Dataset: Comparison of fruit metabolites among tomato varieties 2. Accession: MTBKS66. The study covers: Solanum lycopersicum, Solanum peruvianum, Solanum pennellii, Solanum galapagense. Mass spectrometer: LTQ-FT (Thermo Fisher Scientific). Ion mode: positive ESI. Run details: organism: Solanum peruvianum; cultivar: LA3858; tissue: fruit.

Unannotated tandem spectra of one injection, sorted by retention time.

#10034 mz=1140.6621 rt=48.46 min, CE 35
1010.557[2]
1011.646[4]
1054.574[2]
1081.711[57]
1082.627[100]
1112.471[4]
1121.567[17]
1122.584[43]

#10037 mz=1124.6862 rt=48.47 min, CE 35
994.985[2]
995.616[5]
1038.674[3]
1066.532[100]
1067.525[3]
1096.644[3]
1106.544[24]

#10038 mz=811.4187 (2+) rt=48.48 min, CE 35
666.187[11]
680.407[48]
723.074[12]
727.813[4]
736.943[100]
737.958[4]
788.532[20]
793.398[4]
794.051[8]
1066.452[6]
1164.583[6]
1165.537[13]
1166.514[5]
1222.607[5]

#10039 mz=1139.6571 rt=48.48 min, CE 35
914.531[2]
1010.592[4]
1053.671[3]
1081.567[100]
1082.760[3]
1121.606[38]

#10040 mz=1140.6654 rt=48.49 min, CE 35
1010.518[5]
1011.646[4]
1053.527[2]
1054.613[3]
1081.593[100]
1082.586[95]
1111.589[4]
1112.626[3]
1121.611[39]
1122.582[41]

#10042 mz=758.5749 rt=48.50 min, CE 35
281.029[100]
319.273[23]
429.062[46]
478.390[50]
496.395[47]
502.400[58]
511.306[66]
512.273[83]
573.483[62]
591.105[19]
616.963[27]
617.598[24]
634.988[23]
677.865[21]

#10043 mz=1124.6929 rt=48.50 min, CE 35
899.503[3]
994.584[2]
995.676[8]
1038.634[4]
1062.653[3]
1066.091[47]
1066.703[100]
1067.698[5]
1096.621[5]
1106.032[4]
1106.680[31]

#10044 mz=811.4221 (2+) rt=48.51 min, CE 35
666.267[12]
666.981[5]
680.258[52]
680.957[15]
722.855[15]
723.543[7]
736.774[100]
737.473[36]
788.537[23]
1066.441[7]
1164.565[10]
1165.531[18]
1166.544[5]
1222.552[10]

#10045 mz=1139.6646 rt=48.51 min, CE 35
1010.520[4]
1053.543[3]
1081.558[100]
1082.573[2]
1111.588[3]
1121.567[40]

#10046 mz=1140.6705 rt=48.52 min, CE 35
1011.558[4]
1054.638[3]
1081.719[20]
1082.633[100]
1112.562[4]
1121.933[9]
1122.603[38]
1123.551[2]

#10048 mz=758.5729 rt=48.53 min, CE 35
269.034[16]
281.177[89]
319.300[14]
485.239[12]
496.211[30]
502.394[100]
511.083[59]
512.253[81]
573.398[64]
617.653[23]
630.445[19]
712.648[15]
739.570[11]
742.792[11]

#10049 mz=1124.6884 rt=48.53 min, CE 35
994.570[3]
995.621[7]
1038.670[3]
1065.544[44]
1066.581[100]
1067.566[3]
1096.617[4]
1105.607[11]
1106.608[23]

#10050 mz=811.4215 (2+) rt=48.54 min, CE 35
666.222[17]
680.203[66]
680.950[21]
723.023[19]
728.069[9]
736.726[100]
737.415[44]
788.477[22]
793.653[12]
1066.513[9]
1164.722[12]
1165.594[21]
1166.553[8]
1222.457[7]

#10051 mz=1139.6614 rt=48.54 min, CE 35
1010.665[4]
1053.535[3]
1081.542[100]
1082.631[3]
1111.587[3]
1121.612[39]

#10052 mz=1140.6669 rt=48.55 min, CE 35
1010.963[2]
1011.683[4]
1054.579[4]
1081.656[15]
1082.590[100]
1083.634[3]
1112.518[3]
1122.054[9]
1122.657[37]

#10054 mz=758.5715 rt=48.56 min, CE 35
280.993[16]
325.056[17]
341.103[30]
478.288[17]
479.333[9]
496.310[16]
500.522[8]
502.591[69]
511.366[100]
512.427[92]
520.482[11]
573.502[72]
589.493[20]
712.610[8]

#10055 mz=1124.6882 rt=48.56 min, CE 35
864.597[2]
995.587[6]
1038.665[3]
1065.673[16]
1066.592[100]
1067.703[4]
1096.652[3]
1105.875[3]
1106.649[29]

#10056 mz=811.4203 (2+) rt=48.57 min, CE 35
666.285[12]
680.202[51]
681.008[15]
722.884[17]
736.760[100]
737.599[28]
788.544[28]
793.982[10]
802.041[6]
1066.438[7]
1164.507[8]
1165.510[19]
1166.516[7]
1222.464[6]

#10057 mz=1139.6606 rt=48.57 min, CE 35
1010.543[4]
1053.656[3]
1081.555[100]
1082.600[3]
1111.657[3]
1121.547[41]

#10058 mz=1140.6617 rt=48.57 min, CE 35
1010.562[4]
1011.614[5]
1053.575[2]
1054.558[3]
1081.521[85]
1082.541[100]
1111.686[2]
1112.649[4]
1121.578[29]
1122.600[41]

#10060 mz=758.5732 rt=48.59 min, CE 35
281.209[19]
428.928[12]
484.470[5]
496.491[20]
502.595[27]
511.392[38]
512.427[100]
520.307[10]
529.367[7]
573.471[25]
656.578[5]
713.599[8]
736.253[7]
742.163[8]

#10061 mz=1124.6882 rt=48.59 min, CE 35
899.459[2]
994.541[2]
995.568[7]
1038.618[4]
1065.543[32]
1066.580[100]
1067.519[3]
1096.589[3]
1105.588[7]
1106.574[24]

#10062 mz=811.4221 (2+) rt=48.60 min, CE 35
666.278[17]
680.393[65]
722.865[12]
728.032[6]
736.811[100]
737.547[24]
788.245[16]
789.017[9]
793.682[8]
1065.507[5]
1066.503[7]
1164.633[10]
1165.623[18]
1222.579[7]

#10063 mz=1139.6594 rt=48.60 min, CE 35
1010.445[4]
1053.646[2]
1081.577[100]
1082.535[3]
1111.664[3]
1121.594[42]

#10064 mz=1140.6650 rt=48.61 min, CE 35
1010.523[2]
1011.570[4]
1054.647[3]
1081.644[45]
1082.561[100]
1083.398[3]
1112.673[2]
1121.711[15]
1122.565[40]

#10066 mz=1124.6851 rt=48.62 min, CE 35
864.515[2]
995.599[8]
1038.603[4]
1065.879[32]
1066.613[100]
1067.539[3]
1096.621[5]
1106.552[31]

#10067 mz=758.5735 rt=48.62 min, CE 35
269.210[11]
270.092[7]
281.089[16]
400.084[7]
464.530[7]
496.478[13]
502.570[14]
503.418[5]
511.480[46]
512.365[100]
573.427[23]
617.655[6]
634.906[7]
725.739[7]

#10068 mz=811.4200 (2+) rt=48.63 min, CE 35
666.287[15]
680.217[47]
681.020[17]
722.775[12]
723.432[5]
736.780[100]
737.590[29]
788.533[24]
793.965[7]
1066.452[10]
1164.739[10]
1165.616[15]
1166.561[6]
1222.538[6]

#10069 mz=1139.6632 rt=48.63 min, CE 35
1010.573[4]
1053.593[3]
1081.540[100]
1082.524[3]
1111.595[3]
1121.611[38]

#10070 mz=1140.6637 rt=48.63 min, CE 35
1010.582[4]
1011.616[4]
1053.678[3]
1054.591[3]
1081.611[100]
1082.576[94]
1111.550[3]
1112.660[3]
1121.593[35]
1122.587[37]
